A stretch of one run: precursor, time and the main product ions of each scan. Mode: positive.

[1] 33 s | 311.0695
84.0441 65 | 119.0491 63 | 123.0449 84 | 128.0470 101 | 136.0752 203 | 146.0601 999 | 147.0632 140 | 164.0724 62 | 165.0547 205 | 172.0363 58 | 178.0555 51 | 187.0920 48 | 202.0831 61 | 250.1021 53 | 255.1362 51

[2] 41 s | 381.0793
136.0619 135 | 160.0402 160 | 162.0767 262 | 163.0862 45 | 178.0493 192 | 179.0528 43 | 188.0342 172 | 192.0518 156 | 205.0475 159 | 206.0447 626 | 207.0489 64 | 220.1252 58 | 234.0608 159 | 252.0728 999 | 253.0774 69 | 295.1953 62

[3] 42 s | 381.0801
90.0520 48 | 113.0230 33 | 136.0597 170 | 153.0571 33 | 160.0383 120 | 162.0777 223 | 163.0771 30 | 178.0490 196 | 184.0925 37 | 188.0340 66 | 188.0559 158 | 192.0509 151 | 202.1062 108 | 205.0472 71 | 206.0452 468 | 207.0520 40 | 220.1186 127 | 221.1244 43 | 234.0619 187 | 252.0724 999 | 253.0751 63 | 295.1951 58

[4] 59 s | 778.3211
85.0297 75 | 97.0278 85 | 126.0542 225 | 127.0380 108 | 138.0538 401 | 144.0640 91 | 145.0476 188 | 163.0589 294 | 168.0652 248 | 169.0665 49 | 173.0918 590 | 174.0962 65 | 186.0753 196 | 200.1375 57 | 204.0872 999 | 205.0883 133 | 228.1321 172 | 274.1417 207 | 301.1842 82 | 311.1736 56 | 329.1830 257 | 330.1871 102 | 349.1889 54 | 366.1401 149 | 431.2112 185 | 432.2220 54 | 478.2249 75 | 501.2678 173 | 532.2591 325 | 533.2618 73 | 578.2291 84 | 704.3484 336 | 705.3521 137 | 727.3322 63 | 742.2948 66 | 743.2858 54

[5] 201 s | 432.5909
84.0806 52 | 104.0515 31 | 129.1017 146 | 169.0956 36 | 229.1564 109 | 271.0597 999 | 272.0632 148 | 284.1268 79 | 291.0658 38 | 302.1531 33 | 309.0090 32 | 345.0305 45 | 348.1234 47 | 412.2188 61

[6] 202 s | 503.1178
120.0803 100 | 255.0648 999 | 256.0691 189 | 257.0699 31 | 271.0586 80

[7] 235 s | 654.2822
120.0813 91 | 159.0871 132 | 337.2549 94 | 500.2119 204 | 517.1887 100 | 518.2224 112 | 520.2660 137 | 524.2422 120 | 535.2043 118 | 536.2370 999 | 537.2379 430 | 538.2285 91 | 542.2505 271 | 543.2598 97 | 553.2117 106 | 554.2440 127 | 555.2595 80 | 574.3208 90 | 638.1716 352 | 639.1694 123

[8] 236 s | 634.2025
518.2241 53 | 520.2728 44 | 536.2355 999 | 537.2393 324 | 538.2364 101 | 542.2534 35 | 554.2452 53

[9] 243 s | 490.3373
81.0717 59 | 85.0269 132 | 109.0998 60 | 119.0848 95 | 120.0807 99 | 121.1015 67 | 133.1035 63 | 135.1141 57 | 139.1096 69 | 145.0997 53 | 147.1141 58 | 275.1987 90 | 293.2084 138 | 490.3369 999

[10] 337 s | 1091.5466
405.3508 18 | 427.1139 14 | 445.1342 26 | 507.1355 107 | 508.1272 23 | 1091.5422 999

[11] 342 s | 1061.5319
229.1985 25 | 423.3571 28 | 437.1942 71 | 477.1200 235 | 478.1285 81 | 768.9225 30 | 1061.5331 999

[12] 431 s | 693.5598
326.3028 72 | 510.2840 34 | 534.5247 40 | 550.5187 198 | 551.5270 67 | 552.5333 999 | 553.5410 310 | 554.5405 34

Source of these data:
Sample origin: Mus musculus
Mass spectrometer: maXis
Sample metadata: time: day 0; extract: 50% methanol; method: C18 reverse phase, positive ESI, Bruker maXis Impact; material: feces; health: healthy; treatment: Salmonella infection; sex: female
Title: SEED - Mouse Fecal Samples
